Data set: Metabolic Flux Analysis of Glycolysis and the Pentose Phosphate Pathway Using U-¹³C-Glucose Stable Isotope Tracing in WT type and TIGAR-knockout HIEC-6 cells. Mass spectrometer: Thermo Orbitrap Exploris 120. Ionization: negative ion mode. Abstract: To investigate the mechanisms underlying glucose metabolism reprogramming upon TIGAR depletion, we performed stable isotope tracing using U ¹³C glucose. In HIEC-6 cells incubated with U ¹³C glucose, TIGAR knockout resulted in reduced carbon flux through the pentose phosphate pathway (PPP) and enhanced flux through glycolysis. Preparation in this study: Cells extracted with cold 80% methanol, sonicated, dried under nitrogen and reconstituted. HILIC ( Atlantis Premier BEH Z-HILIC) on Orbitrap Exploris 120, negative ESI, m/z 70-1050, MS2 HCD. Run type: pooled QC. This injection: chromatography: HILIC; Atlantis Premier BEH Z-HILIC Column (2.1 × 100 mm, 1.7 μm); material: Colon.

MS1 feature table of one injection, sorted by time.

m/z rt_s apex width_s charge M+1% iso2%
234.9601 229 2.4e4 15 - - -
175.9624 229 9.9e4 24 - - -
218.9423 229 3.8e4 6 - - -
229.9299 229 3.1e4 7 - - -
196.9103 229 2.4e4 6 - - -
219.9559 229 2.3e4 15 - - -
347.0749 230 7.1e4 3 1 11 27
196.9034 230 6.6e4 5 - - -
278.9289 230 2.4e4 7 - - -
192.9813 230 8.2e4 26 - - -
164.8395 230 5.5e4 7 - - -
162.8424 230 5.5e4 7 - - -
317.9765 230 4.1e4 8 - - -
254.8095 230 4.0e4 18 - - -
233.1547 230 2.6e4 19 - - -
190.9859 231 1.9e5 26 - - -
189.8817 231 5.4e4 7 - - -
227.2016 231 3.5e4 20 - - -
186.8869 231 3.3e4 5 - - -
211.9199 231 2.7e4 6 - - -
192.9590 231 2.6e4 7 - - -
188.8837 231 2.6e4 5 - - -
195.9057 231 2.3e5 5 - - -
187.8847 231 8.7e4 5 - - -
192.9113 231 7.8e4 5 - - -
271.9405 231 3.6e4 6 - - -
176.8952 232 7.8e4 5 - - -
304.9789 232 6.2e4 5 - - -
217.9605 232 5.8e4 17 - - -
240.9685 232 4.4e4 19 - - -
174.9684 232 3.6e4 11 - - -
166.8354 232 3.4e4 6 - - -
174.9924 232 3.2e4 19 - - -
281.2485 232 1.3e5 30 - - -
239.0773 232 1.2e5 1 - - -
275.0547 232 1.0e5 2 - - -
211.1339 232 4.0e4 20 - - -
238.9124 232 3.4e4 5 - - -
177.9030 232 2.5e4 6 - - -
297.0466 233 2.5e5 2 - - -
168.8362 233 1.9e5 3 - - -
270.1348 233 7.7e4 18 - - -
210.9453 233 7.3e4 2 - - -
259.0736 233 5.4e4 2 - - -
340.0393 233 4.7e4 2 - - -
279.2330 233 4.2e4 24 - - -
272.0541 233 1.6e5 3 - - -
390.1514 233 5.4e4 2 - - -
209.1547 233 2.0e5 23 - - -
250.9753 233 1.2e5 4 - - -
372.9551 233 9.2e4 4 - - -
328.9874 233 8.4e4 6 - - -
395.0803 233 4.0e4 5 - - -
283.2642 234 2.4e5 30 1 22 -
242.0430 234 2.0e5 4 - - -
237.3374 234 1.4e5 3 - - -
156.9445 234 1.3e5 9 - - -
281.0981 234 1.2e5 3 - - -
256.0932 234 1.1e5 2 - - -
253.2174 234 8.0e4 27 - - -
157.0393 234 7.7e4 6 - - -
216.0814 234 7.3e4 3 - - -
240.0833 234 4.9e4 4 - - -
155.0461 234 4.1e4 4 - - -
236.8457 234 2.3e5 3 - - -
237.3411 234 2.0e5 3 - - -
217.8536 234 1.3e5 7 - - -
267.0655 234 1.0e5 4 - - -
367.9473 234 9.0e4 3 - - -
235.0754 234 7.9e4 3 - - -
265.1476 234 7.4e4 5 - - -
177.9580 234 5.6e4 17 - - -
374.9717 234 5.6e4 5 - - -
388.9680 234 5.5e4 4 - - -
212.0752 234 4.6e4 24 - - -
269.2120 234 4.6e4 26 - - -
355.0269 235 1.7e5 4 - - -
319.0830 235 6.7e4 5 - - -
302.0509 235 6.5e4 4 - - -
370.9228 235 4.8e4 7 - - -
320.0977 235 1.4e5 6 - - -
374.9528 235 5.9e4 4 - - -
319.0053 235 5.9e4 3 - - -
214.8589 235 5.5e4 7 - - -
231.0685 235 4.7e4 3 - - -
155.8657 235 4.5e4 8 - - -
163.0374 235 4.1e4 4 - - -
161.0216 236 2.1e5 4 - - -
256.2361 236 1.0e5 27 - - -
293.1757 236 8.5e4 5 - - -
197.1545 236 8.1e4 13 - - -
288.9786 236 6.0e4 2 - - -
180.0664 236 4.0e4 3 - - -
160.0377 236 2.1e5 4 - - -
330.9888 236 1.8e5 4 - - -
192.8561 236 2.1e5 3 - - -
364.9642 236 9.3e4 5 - - -
275.0465 236 4.8e4 2 - - -
171.8853 236 4.6e4 2 - - -
269.1390 236 4.1e4 2 - - -
194.8534 236 4.1e4 2 - - -
385.9748 236 3.8e4 4 - - -
171.1027 236 3.4e4 27 - - -
210.9452 237 7.6e4 3 - - -
169.8313 237 7.4e4 3 - - -
377.0093 237 7.1e4 2 - - -
176.9602 237 7.0e4 22 - - -
259.0735 237 6.7e4 3 - - -
246.9215 237 5.8e4 2 - - -
240.9686 237 5.0e4 4 - - -
343.0342 237 4.7e4 2 - - -
248.9192 237 4.0e4 2 - - -
227.2014 237 3.7e4 5 - - -
340.0394 237 3.5e4 2 - - -
269.2485 237 2.9e4 3 - - -
168.8362 237 2.0e5 4 - - -
239.0595 237 9.0e4 4 - - -
174.8287 237 8.8e4 4 - - -
153.8685 237 5.5e4 8 - - -
174.9546 237 4.8e4 4 - - -
284.2674 237 4.6e4 4 - - -
279.2331 237 3.5e4 4 - - -
241.2170 237 3.3e4 3 - - -
166.9837 237 3.1e4 3 - - -
275.0547 237 2.9e4 1 - - -
166.8354 237 2.8e4 3 - - -
180.8421 237 2.7e4 2 - - -
221.1549 237 2.6e4 3 - - -
237.9167 237 2.4e4 2 - - -
238.9124 238 8.0e4 4 - - -
258.9216 238 6.1e4 2 - - -
177.9030 238 4.5e4 3 - - -
260.9186 238 4.0e4 2 - - -
196.9102 238 3.3e4 3 - - -
211.9198 238 3.3e4 3 - - -
236.1050 238 3.2e4 4 - - -
282.2516 238 2.8e4 4 - - -
156.9909 238 2.5e4 3 - - -
176.8259 238 2.5e4 3 - - -
252.0546 238 1.9e5 3 1 9 -
210.9313 238 1.3e5 4 - - -
187.8847 238 1.2e5 3 - - -
189.8818 238 7.8e4 3 - - -
162.8424 238 6.6e4 3 - - -
164.8394 238 5.4e4 3 - - -
224.0274 238 4.6e4 4 1 16 -
271.9405 238 3.8e4 3 - - -
186.8869 238 3.1e4 2 - - -
174.9924 238 2.9e4 3 - - -
152.9159 238 2.8e4 3 - - -
151.9180 238 2.5e4 3 - - -
278.9806 238 2.5e4 2 - - -
237.9524 238 2.4e4 2 - - -
192.9588 238 2.3e4 2 - - -
192.9113 239 1.2e5 3 - - -
176.8952 239 1.2e5 3 - - -
304.9795 239 1.0e5 6 1 18 -
212.9273 239 8.1e4 4 - - -
229.9298 239 3.2e4 3 - - -
214.9240 239 2.7e4 3 - - -
196.9034 239 1.1e5 2 - - -
203.0229 239 6.7e4 7 - - -
217.9607 239 5.7e4 5 - - -
218.9422 239 4.2e4 3 - - -
238.8358 239 3.6e4 3 - - -
293.9320 239 3.0e4 2 - - -
196.9943 240 8.8e4 1 - - -
182.0570 240 3.5e4 2 - - -
174.9684 240 3.0e4 4 - - -
399.9795 240 1.3e5 2 - - -
316.9786 240 1.3e5 3 - - -
263.0121 240 9.5e4 1 - - -
212.0540 240 8.5e4 1 - - -
218.9582 241 1.5e5 30 - - -
171.0273 241 1.4e5 3 - - -
398.9817 241 9.8e4 3 - - -
200.0541 241 8.2e4 1 - - -
345.0157 241 7.1e4 2 - - -
365.0313 241 6.3e4 2 - - -
373.0107 241 2.4e5 8 - - -
283.0282 241 2.1e5 4 - - -
288.0078 241 1.1e5 2 - - -
222.7973 241 6.1e4 4 - - -
305.3824 243 1.1e5 12 - - -
223.2442 243 8.3e4 9 - - -
223.0386 243 2.3e5 5 - - -
212.0653 243 1.7e5 3 - - -
223.1080 243 1.1e5 11 - - -
305.1626 244 1.3e5 12 - - -
226.0277 244 9.6e4 13 - - -
264.9994 244 9.5e4 2 - - -
387.0778 245 1.1e5 3 - - -
157.0395 245 8.8e4 4 - - -
217.0655 245 8.5e4 4 - - -
161.0216 245 2.1e5 5 - - -
305.0593 245 1.8e5 14 - - -
250.9758 245 8.6e4 2 - - -
288.0079 246 1.2e5 3 - - -
222.7931 246 6.5e4 9 - - -
203.0741 246 1.0e5 12 - - -
